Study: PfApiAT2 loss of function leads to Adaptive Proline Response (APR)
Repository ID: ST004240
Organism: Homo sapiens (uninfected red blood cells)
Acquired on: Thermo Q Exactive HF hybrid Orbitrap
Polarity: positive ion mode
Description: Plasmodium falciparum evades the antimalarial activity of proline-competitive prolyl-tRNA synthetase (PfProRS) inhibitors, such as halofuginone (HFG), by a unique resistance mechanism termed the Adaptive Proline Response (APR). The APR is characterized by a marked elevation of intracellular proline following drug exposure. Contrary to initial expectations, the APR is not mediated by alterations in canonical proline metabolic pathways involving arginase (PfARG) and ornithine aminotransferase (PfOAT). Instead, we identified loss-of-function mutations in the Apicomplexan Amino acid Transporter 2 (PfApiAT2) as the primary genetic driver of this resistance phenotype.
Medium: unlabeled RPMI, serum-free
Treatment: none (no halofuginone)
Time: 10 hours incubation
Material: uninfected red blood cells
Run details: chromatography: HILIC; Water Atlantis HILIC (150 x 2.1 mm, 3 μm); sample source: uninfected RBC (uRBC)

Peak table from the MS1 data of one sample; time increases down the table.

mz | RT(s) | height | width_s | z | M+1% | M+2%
756.747 | 847 | 2.8e5 | 4 | - | - | -
796.313 | 847 | 6.2e5 | 3 | - | - | -
798.524 | 847 | 5.2e5 | 5 | - | - | -
720.475 | 847 | 5.1e5 | 6 | - | - | -
796.100 | 847 | 3.4e5 | 3 | - | - | -
721.951 | 847 | 3.1e5 | 5 | 3 | 178 | -
798.208 | 847 | 6.2e5 | 3 | - | - | -
722.142 | 847 | 4.3e5 | 4 | - | - | -
754.999 | 847 | 4.1e5 | 4 | - | - | -
754.394 | 847 | 4.0e5 | 1 | - | - | -
722.523 | 847 | 3.7e5 | 2 | - | - | -
214.079 | 847 | 3.0e5 | 10 | - | - | -
758.496 | 848 | 6.6e5 | 2 | - | - | -
798.313 | 848 | 4.1e5 | 6 | - | - | -
719.664 | 848 | 3.3e5 | 8 | - | - | -
793.314 | 848 | 3.2e5 | 5 | - | - | -
216.096 | 848 | 2.5e5 | 10 | - | - | -
688.727 | 848 | 6.6e5 | 4 | - | - | -
718.759 | 848 | 3.8e5 | 1 | - | - | -
759.997 | 848 | 3.5e5 | 1 | - | - | -
793.207 | 848 | 2.9e5 | 3 | - | - | -
720.284 | 848 | 2.9e5 | 2 | - | - | -
756.549 | 848 | 5.6e5 | 2 | - | - | -
689.543 | 848 | 5.2e5 | 2 | - | - | -
795.996 | 848 | 3.3e5 | 3 | - | - | -
794.263 | 848 | 2.8e5 | 2 | - | - | -
718.329 | 848 | 2.6e5 | 3 | - | - | -
755.347 | 848 | 2.4e5 | 5 | - | - | -
758.197 | 848 | 5.5e5 | 2 | - | - | -
719.237 | 848 | 3.8e5 | 2 | - | - | -
799.153 | 848 | 3.7e5 | 4 | - | - | -
659.652 | 848 | 3.6e5 | 2 | - | - | -
796.051 | 848 | 3.6e5 | 2 | - | - | -
799.944 | 848 | 3.0e5 | 3 | - | - | -
754.895 | 848 | 2.9e5 | 4 | - | - | -
720.429 | 849 | 4.3e5 | 6 | - | - | -
631.417 | 849 | 3.1e5 | 2 | - | - | -
719.379 | 849 | 3.0e5 | 6 | 3 | 78 | -
753.646 | 849 | 2.9e5 | 6 | 2 | 84 | -
719.954 | 849 | 2.5e5 | 4 | - | - | -
793.470 | 849 | 2.4e5 | 3 | - | - | -
688.499 | 849 | 1.9e6 | 2 | 1 | 20 | -
797.367 | 849 | 1.7e6 | 9 | - | - | -
756.497 | 849 | 8.7e5 | 2 | - | - | -
722.429 | 849 | 6.9e5 | 2 | - | - | -
722.475 | 849 | 5.4e5 | 4 | - | - | -
794.736 | 849 | 5.0e5 | 2 | - | - | -
755.097 | 849 | 4.1e5 | 3 | - | - | -
756.349 | 849 | 3.6e5 | 2 | - | - | -
798.576 | 849 | 2.7e5 | 8 | - | - | -
758.048 | 849 | 2.6e5 | 2 | - | - | -
753.494 | 849 | 2.6e5 | 2 | - | - | -
797.682 | 849 | 2.5e5 | 7 | - | - | -
758.498 | 849 | 5.6e5 | 2 | 1 | 60 | -
796.364 | 849 | 4.4e5 | 2 | - | - | -
798.685 | 849 | 4.0e5 | 2 | - | - | -
795.525 | 849 | 3.2e5 | 4 | - | - | -
794.893 | 850 | 2.9e5 | 2 | - | - | -
723.236 | 850 | 2.7e5 | 4 | - | - | -
798.103 | 850 | 5.6e5 | 4 | - | - | -
756.247 | 850 | 4.0e5 | 2 | - | - | -
754.242 | 850 | 3.0e5 | 4 | - | - | -
794.788 | 850 | 6.8e5 | 3 | - | - | -
721.000 | 850 | 5.2e5 | 2 | 1 | 39 | -
794.367 | 850 | 5.2e5 | 1 | - | - | -
756.399 | 850 | 4.4e5 | 3 | - | - | -
687.775 | 850 | 3.9e5 | 2 | - | - | -
795.998 | 850 | 3.3e5 | 1 | - | - | -
723.188 | 850 | 3.3e5 | 1 | - | - | -
719.094 | 850 | 3.2e5 | 2 | - | - | -
799.887 | 850 | 2.6e5 | 3 | - | - | -
799.470 | 850 | 2.4e5 | 1 | - | - | -
796.261 | 850 | 4.2e5 | 3 | - | - | -
686.454 | 850 | 2.4e5 | 3 | - | - | -
794.840 | 851 | 5.3e5 | 4 | - | - | -
758.598 | 851 | 4.5e5 | 5 | - | - | -
798.367 | 851 | 4.5e5 | 6 | - | - | -
799.211 | 851 | 4.0e5 | 2 | - | - | -
688.864 | 851 | 3.9e5 | 1 | - | - | -
756.948 | 851 | 3.7e5 | 3 | - | - | -
689.453 | 851 | 3.0e5 | 2 | - | - | -
719.331 | 851 | 2.4e5 | 1 | 3 | 79 | -
755.397 | 851 | 2.4e5 | 2 | - | - | -
720.618 | 851 | 4.4e5 | 6 | - | - | -
755.500 | 851 | 2.4e5 | 4 | - | - | -
687.631 | 851 | 3.6e5 | 3 | - | - | -
718.377 | 851 | 3.6e5 | 2 | - | - | -
755.199 | 851 | 3.3e5 | 4 | 1 | 53 | -
794.419 | 851 | 4.9e5 | 2 | - | - | -
631.251 | 851 | 4.2e5 | 2 | - | - | -
720.378 | 851 | 4.2e5 | 2 | 3 | 72 | -
758.647 | 851 | 2.4e5 | 1 | - | - | -
796.158 | 852 | 5.5e5 | 2 | - | - | -
794.098 | 852 | 3.2e5 | 4 | - | - | -
719.190 | 852 | 2.9e5 | 2 | - | - | -
758.048 | 852 | 2.7e5 | 9 | - | - | -
796.630 | 852 | 2.4e5 | 4 | - | - | -
755.047 | 852 | 3.4e5 | 4 | - | - | -
722.094 | 852 | 2.8e5 | 2 | - | - | -
658.739 | 852 | 5.7e5 | 2 | - | - | -
723.094 | 852 | 3.3e5 | 2 | - | - | -
687.767 | 852 | 3.2e5 | 1 | - | - | -
758.449 | 853 | 4.7e5 | 3 | - | - | -
758.547 | 853 | 4.4e5 | 5 | - | - | -
722.189 | 853 | 4.4e5 | 2 | - | - | -
798.050 | 853 | 3.9e5 | 6 | - | - | -
758.097 | 853 | 3.3e5 | 1 | - | - | -
721.668 | 853 | 3.1e5 | 3 | 1 | 59 | -
757.947 | 853 | 2.5e5 | 2 | - | - | -
758.248 | 853 | 4.8e5 | 2 | - | - | -
759.296 | 853 | 3.8e5 | 5 | - | - | -
794.678 | 853 | 3.7e5 | 3 | 1 | 31 | -
799.469 | 853 | 3.6e5 | 2 | - | - | -
754.150 | 853 | 2.7e5 | 4 | - | - | -
758.699 | 853 | 4.4e5 | 2 | 2 | 52 | -
214.079 | 853 | 2.8e5 | 6 | - | - | -
794.151 | 853 | 2.7e5 | 2 | - | - | -
718.188 | 853 | 2.6e5 | 3 | - | - | -
760.045 | 853 | 4.5e5 | 2 | - | - | -
631.207 | 853 | 2.5e5 | 2 | - | - | -
759.398 | 853 | 2.4e5 | 8 | 2 | 103 | -
797.525 | 854 | 4.5e5 | 2 | - | - | -
685.907 | 854 | 3.4e5 | 2 | - | - | -
795.314 | 854 | 2.9e5 | 4 | - | - | -
795.470 | 854 | 2.4e5 | 1 | - | - | -
758.297 | 854 | 6.2e5 | 4 | - | - | -
756.547 | 854 | 4.5e5 | 2 | - | - | -
758.149 | 854 | 4.0e5 | 4 | - | - | -
720.568 | 854 | 2.9e5 | 5 | - | - | -
760.097 | 854 | 2.4e5 | 2 | - | - | -
722.237 | 854 | 4.6e5 | 2 | - | - | -
796.475 | 854 | 2.5e5 | 2 | - | - | -
658.740 | 854 | 4.5e5 | 3 | - | - | -
754.947 | 855 | 4.7e5 | 1 | - | - | -
799.314 | 855 | 4.0e5 | 2 | - | - | -
757.747 | 855 | 3.4e5 | 2 | - | - | -
798.626 | 855 | 2.4e5 | 2 | - | - | -
722.332 | 855 | 4.0e5 | 2 | - | - | -
758.998 | 855 | 3.2e5 | 2 | - | - | -
756.399 | 855 | 3.9e5 | 2 | - | - | -
721.809 | 855 | 2.7e5 | 4 | 3 | 130 | -
723.236 | 855 | 2.6e5 | 3 | - | - | -
793.890 | 856 | 2.5e5 | 5 | - | - | -
658.522 | 856 | 6.7e5 | 2 | 1 | 26 | -
754.998 | 856 | 3.3e5 | 2 | - | - | -
723.188 | 856 | 2.4e5 | 4 | - | - | -
799.419 | 856 | 3.5e5 | 5 | - | - | -
756.595 | 856 | 3.7e5 | 1 | - | - | -
722.428 | 856 | 3.1e5 | 3 | - | - | -
722.522 | 857 | 3.0e5 | 4 | - | - | -
756.648 | 857 | 3.0e5 | 2 | - | - | -
798.052 | 857 | 3.3e5 | 2 | - | - | -
759.246 | 857 | 2.7e5 | 1 | - | - | -
753.395 | 857 | 2.3e5 | 3 | - | - | -
720.381 | 857 | 3.1e5 | 3 | - | - | -
756.296 | 857 | 3.0e5 | 5 | - | - | -
688.820 | 857 | 2.5e5 | 2 | - | - | -
759.642 | 857 | 2.4e5 | 1 | - | - | -
689.591 | 857 | 2.7e5 | 2 | - | - | -
759.547 | 857 | 2.7e5 | 4 | - | - | -
755.099 | 858 | 2.5e5 | 2 | - | - | -
799.312 | 858 | 2.6e5 | 1 | - | - | -
688.501 | 858 | 7.6e5 | 6 | - | - | -
758.248 | 858 | 3.6e5 | 5 | - | - | -
758.450 | 859 | 3.7e5 | 2 | - | - | -
688.410 | 859 | 4.5e5 | 3 | - | - | -
758.199 | 859 | 3.0e5 | 2 | - | - | -
755.046 | 859 | 2.4e5 | 5 | - | - | -
688.591 | 859 | 8.9e5 | 2 | - | - | -
796.366 | 859 | 3.0e5 | 8 | - | - | -
799.835 | 859 | 2.9e5 | 1 | - | - | -
722.238 | 860 | 4.5e5 | 3 | - | - | -
798.001 | 860 | 4.0e5 | 1 | - | - | -
758.148 | 860 | 5.1e5 | 2 | - | - | -
756.247 | 860 | 2.7e5 | 3 | - | - | -
722.094 | 860 | 2.5e5 | 2 | - | - | -
756.497 | 860 | 3.2e5 | 2 | - | - | -
797.841 | 861 | 2.6e5 | 3 | - | - | -
799.364 | 861 | 2.9e5 | 2 | - | - | -
688.546 | 861 | 6.4e5 | 2 | - | - | -
758.547 | 861 | 2.8e5 | 5 | - | - | -
688.728 | 862 | 5.3e5 | 3 | - | - | -
721.621 | 862 | 3.2e5 | 1 | - | - | -
186.213 | 862 | 2.6e5 | 7 | - | - | -
759.396 | 862 | 2.5e5 | 4 | - | - | -
758.247 | 863 | 3.5e5 | 2 | - | - | -
720.617 | 863 | 2.8e5 | 3 | - | - | -
793.205 | 863 | 2.7e5 | 3 | - | - | -
758.448 | 863 | 3.3e5 | 1 | - | - | -
798.105 | 863 | 2.8e5 | 1 | - | - | -
722.429 | 863 | 2.7e5 | 2 | - | - | -
788.807 | 863 | 2.7e5 | 4 | - | - | -
755.094 | 863 | 2.4e5 | 1 | - | - | -
721.381 | 864 | 8.0e5 | 2 | - | - | -
796.263 | 864 | 2.6e5 | 2 | - | - | -
688.591 | 864 | 4.1e5 | 4 | - | - | -
798.207 | 864 | 3.2e5 | 5 | - | - | -
215.088 | 864 | 2.5e5 | 2 | - | - | -
689.546 | 865 | 2.9e5 | 1 | - | - | -
186.213 | 865 | 2.7e5 | 4 | - | - | -
721.476 | 865 | 2.7e5 | 2 | - | - | -
758.548 | 866 | 3.9e5 | 2 | - | - | -
758.098 | 866 | 3.3e5 | 2 | - | - | -
757.550 | 866 | 2.9e5 | 11 | - | - | -
214.079 | 866 | 3.5e5 | 24 | - | - | -
798.155 | 866 | 3.3e5 | 4 | - | - | -
721.286 | 866 | 8.3e5 | 3 | - | - | -
688.500 | 866 | 4.8e5 | 2 | - | - | -
759.547 | 866 | 3.1e5 | 1 | - | - | -
788.906 | 866 | 2.9e5 | 1 | - | - | -
215.088 | 866 | 2.7e5 | 7 | - | - | -
757.599 | 867 | 3.6e5 | 2 | - | - | -
756.496 | 867 | 2.5e5 | 3 | - | - | -
797.891 | 868 | 2.4e5 | 1 | - | - | -
757.399 | 868 | 9.6e5 | 1 | - | - | -
756.997 | 868 | 3.0e5 | 2 | - | - | -
688.547 | 868 | 3.2e5 | 6 | - | - | -
688.592 | 868 | 2.7e5 | 3 | - | - | -
757.500 | 869 | 5.2e5 | 1 | - | - | -
757.099 | 869 | 4.6e5 | 2 | - | - | -
797.314 | 869 | 6.0e5 | 1 | - | - | -
797.999 | 869 | 2.3e5 | 2 | - | - | -
757.149 | 870 | 5.3e5 | 2 | - | - | -
722.381 | 870 | 2.5e5 | 4 | - | - | -
722.142 | 870 | 2.3e5 | 2 | - | - | -
796.947 | 870 | 5.8e5 | 4 | - | - | -
141.958 | 871 | 1.0e6 | 7 | - | - | -
721.238 | 871 | 6.8e5 | 1 | - | - | -
721.239 | 872 | 5.0e5 | 1 | - | - | -
186.213 | 872 | 2.9e5 | 8 | - | - | -
721.430 | 873 | 3.3e5 | 3 | - | - | -
186.214 | 874 | 2.8e5 | 4 | - | - | -
735.955 | 874 | 3.5e5 | 3 | - | - | -
721.188 | 874 | 4.2e5 | 3 | 1 | 41 | -
757.299 | 875 | 6.0e5 | 4 | - | - | -
757.149 | 875 | 5.0e5 | 2 | - | - | -
797.840 | 875 | 4.3e5 | 2 | - | - | -
796.841 | 875 | 2.6e5 | 2 | - | - | -
721.096 | 875 | 3.1e5 | 5 | - | - | -
688.498 | 875 | 2.7e5 | 2 | - | - | -
735.669 | 875 | 2.4e5 | 1 | - | - | -
757.450 | 875 | 4.3e5 | 3 | - | - | -
772.501 | 875 | 3.0e5 | 2 | - | - | -
796.999 | 876 | 5.6e5 | 3 | - | - | -
797.263 | 877 | 3.5e5 | 2 | - | - | -
721.144 | 877 | 2.7e5 | 3 | 3 | 93 | -
186.213 | 877 | 3.5e5 | 8 | - | - | -
757.400 | 878 | 3.9e5 | 2 | - | - | -
772.551 | 878 | 3.7e5 | 2 | 1 | 55 | -
772.602 | 878 | 3.3e5 | 3 | - | - | -
772.453 | 878 | 2.6e5 | 5 | - | - | -
735.718 | 878 | 3.2e5 | 1 | - | - | -
735.860 | 878 | 2.7e5 | 2 | - | - | -
721.192 | 878 | 4.5e5 | 2 | - | - | -
758.199 | 878 | 2.4e5 | 2 | 1 | 54 | -
757.149 | 879 | 4.2e5 | 1 | - | - | -
735.813 | 879 | 2.5e5 | 3 | - | - | -
757.298 | 879 | 5.8e5 | 1 | - | - | -
772.654 | 880 | 3.3e5 | 3 | - | - | -
735.862 | 880 | 3.0e5 | 3 | - | - | -
772.703 | 880 | 2.7e5 | 5 | - | - | -
756.496 | 880 | 2.6e5 | 2 | - | - | -
758.397 | 880 | 3.0e5 | 2 | - | - | -
797.158 | 881 | 5.5e5 | 2 | - | - | -
721.238 | 881 | 4.4e5 | 3 | - | - | -
721.333 | 881 | 3.2e5 | 1 | - | - | -
721.190 | 881 | 4.3e5 | 1 | 1 | 46 | -
772.552 | 882 | 5.6e5 | 3 | - | - | -
757.298 | 882 | 4.4e5 | 1 | - | - | -
736.005 | 882 | 2.9e5 | 3 | - | - | -
772.404 | 882 | 2.4e5 | 4 | - | - | -
186.214 | 882 | 3.1e5 | 8 | - | - | -
702.412 | 883 | 3.5e5 | 2 | - | - | -
735.717 | 883 | 2.4e5 | 2 | - | - | -
735.670 | 883 | 2.8e5 | 3 | - | - | -
772.802 | 884 | 3.1e5 | 1 | - | - | -
735.764 | 884 | 2.9e5 | 2 | - | - | -
798.155 | 884 | 2.5e5 | 1 | - | - | -
757.400 | 884 | 4.1e5 | 3 | - | - | -
757.501 | 884 | 3.6e5 | 1 | - | - | -
772.555 | 884 | 3.2e5 | 2 | - | - | -
757.199 | 884 | 3.1e5 | 4 | - | - | -
721.094 | 884 | 2.8e5 | 2 | 3 | 104 | -
735.859 | 884 | 2.7e5 | 3 | - | - | -
215.088 | 884 | 2.6e5 | 2 | - | - | -
146.165 | 885 | 1.7e6 | 27 | - | - | -
721.142 | 885 | 2.3e5 | 2 | - | - | -
757.299 | 886 | 4.1e5 | 3 | - | - | -
721.334 | 886 | 4.2e5 | 2 | - | - | -
757.350 | 886 | 3.4e5 | 2 | - | - | -
796.840 | 887 | 2.6e5 | 2 | - | - | -
735.812 | 887 | 3.2e5 | 5 | - | - | -
797.210 | 887 | 3.6e5 | 2 | - | - | -
797.106 | 887 | 3.4e5 | 5 | - | - | -
721.193 | 888 | 2.8e5 | 2 | - | - | -
797.261 | 888 | 2.6e5 | 3 | - | - | -
796.998 | 888 | 3.9e5 | 3 | - | - | -
757.448 | 889 | 2.6e5 | 5 | - | - | -
215.088 | 889 | 2.5e5 | 6 | - | - | -
797.051 | 890 | 3.0e5 | 2 | - | - | -
797.314 | 891 | 3.2e5 | 2 | - | - | -
772.603 | 892 | 2.8e5 | 2 | - | - | -
757.249 | 893 | 3.9e5 | 3 | - | - | -
797.052 | 893 | 3.4e5 | 3 | - | - | -
772.504 | 893 | 2.5e5 | 2 | - | - | -
186.213 | 893 | 4.1e5 | 15 | - | - | -
721.237 | 893 | 3.2e5 | 2 | - | - | -
757.099 | 894 | 2.4e5 | 2 | - | - | -
757.299 | 894 | 3.7e5 | 2 | - | - | -
146.165 | 895 | 2.5e6 | 10 | - | - | -
757.549 | 895 | 2.5e5 | 4 | - | - | -
757.149 | 895 | 3.4e5 | 2 | - | - | -
797.261 | 895 | 2.4e5 | 1 | - | - | -
796.999 | 896 | 3.0e5 | 8 | - | - | -
186.214 | 898 | 3.8e5 | 7 | - | - | -
721.239 | 898 | 3.1e5 | 2 | - | - | -
757.350 | 899 | 4.9e5 | 3 | - | - | -
797.052 | 899 | 4.3e5 | 3 | - | - | -
797.105 | 899 | 4.4e5 | 4 | 1 | 56 | -
757.449 | 899 | 2.5e5 | 3 | 1 | 60 | -
796.947 | 900 | 2.4e5 | 2 | - | - | -
797.209 | 900 | 3.6e5 | 3 | - | - | -
102.128 | 901 | 5.0e5 | 42 | - | - | -
797.000 | 901 | 2.8e5 | 2 | - | - | -
186.213 | 902 | 4.1e5 | 7 | - | - | -
118.086 | 902 | 9.1e5 | 29 | - | - | -
721.285 | 902 | 4.6e5 | 2 | - | - | -
216.095 | 902 | 2.4e5 | 17 | - | - | -
757.148 | 902 | 3.2e5 | 1 | - | - | -
797.264 | 902 | 2.6e5 | 1 | - | - | -
757.249 | 903 | 4.4e5 | 3 | - | - | -
215.088 | 903 | 2.4e5 | 2 | - | - | -
721.286 | 904 | 3.1e5 | 2 | - | - | -
797.157 | 904 | 3.2e5 | 5 | - | - | -
797.052 | 905 | 4.4e5 | 2 | - | - | -
187.218 | 905 | 2.5e5 | 2 | - | - | -
118.086 | 905 | 9.6e5 | 3 | - | - | -
757.199 | 906 | 3.2e5 | 1 | - | - | -
757.299 | 906 | 2.4e5 | 2 | - | - | -
721.382 | 906 | 2.5e5 | 2 | - | - | -
757.099 | 907 | 2.5e5 | 2 | - | - | -
125.986 | 908 | 9.3e5 | 45 | - | - | -
757.399 | 908 | 3.3e5 | 1 | - | - | -
124.087 | 908 | 3.2e5 | 52 | - | - | -
757.049 | 908 | 2.6e5 | 2 | - | - | -
118.086 | 908 | 9.3e5 | 3 | - | - | -
186.213 | 908 | 5.0e5 | 12 | - | - | -
797.105 | 908 | 3.4e5 | 1 | - | - | -
757.450 | 909 | 3.2e5 | 2 | - | - | -
721.334 | 909 | 2.8e5 | 2 | 1 | 48 | -
214.079 | 910 | 4.0e5 | 72 | - | - | -
797.105 | 911 | 3.4e5 | 1 | - | - | -
797.158 | 911 | 2.6e5 | 4 | - | - | -
797.210 | 912 | 2.7e5 | 2 | - | - | -
757.299 | 912 | 2.4e5 | 2 | - | - | -
721.094 | 912 | 2.4e5 | 2 | 3 | 75 | -
83.060 | 912 | 3.0e5 | 76 | - | - | -
186.228 | 913 | 4.1e5 | 38 | - | - | -
721.382 | 913 | 3.0e5 | 1 | - | - | -
114.092 | 913 | 3.4e5 | 104 | - | - | -
797.104 | 913 | 5.0e5 | 2 | - | - | -
757.197 | 913 | 2.9e5 | 2 | - | - | -
118.086 | 914 | 9.3e5 | 5 | - | - | -
187.218 | 914 | 2.4e5 | 5 | - | - | -
797.210 | 914 | 3.2e5 | 2 | - | - | -
757.450 | 914 | 2.6e5 | 3 | - | - | -
796.999 | 915 | 3.1e5 | 2 | - | - | -
796.946 | 915 | 2.8e5 | 2 | - | - | -
757.349 | 915 | 2.3e5 | 4 | - | - | -
118.086 | 916 | 8.7e5 | 2 | - | - | -
72.081 | 916 | 2.3e5 | 2 | - | - | -
757.500 | 916 | 2.5e5 | 2 | - | - | -
757.298 | 916 | 3.0e5 | 1 | - | - | -
797.052 | 917 | 2.3e5 | 3 | - | - | -
797.262 | 917 | 2.3e5 | 6 | - | - | -
118.086 | 917 | 9.5e5 | 2 | - | - | -
757.250 | 918 | 3.5e5 | 2 | - | - | -
186.213 | 918 | 5.0e5 | 10 | - | - | -
217.107 | 918 | 5.0e5 | 100 | - | - | -
721.142 | 918 | 3.5e5 | 1 | - | - | -
215.088 | 918 | 2.7e5 | 3 | - | - | -
797.315 | 919 | 3.4e5 | 2 | - | - | -
144.982 | 919 | 4.3e5 | 32 | - | - | -
721.286 | 919 | 2.8e5 | 1 | 1 | 49 | -
721.192 | 921 | 2.5e5 | 3 | - | - | -
187.218 | 921 | 2.6e5 | 11 | - | - | -
721.239 | 921 | 2.8e5 | 6 | - | - | -
797.158 | 922 | 3.9e5 | 2 | - | - | -
757.401 | 922 | 2.4e5 | 1 | - | - | -
125.986 | 923 | 8.2e5 | 1 | - | - | -
118.086 | 923 | 1.0e6 | 5 | - | - | -
721.381 | 924 | 3.0e5 | 2 | - | - | -
125.986 | 924 | 8.9e5 | 3 | - | - | -
186.213 | 925 | 4.6e5 | 9 | - | - | -
797.104 | 925 | 3.5e5 | 1 | - | - | -
796.999 | 925 | 3.2e5 | 3 | - | - | -
118.086 | 925 | 9.7e5 | 1 | - | - | -
231.116 | 925 | 8.1e5 | 410 | - | - | -
118.086 | 927 | 1.0e6 | 5 | - | - | -
118.065 | 927 | 6.6e5 | 13 | - | - | -
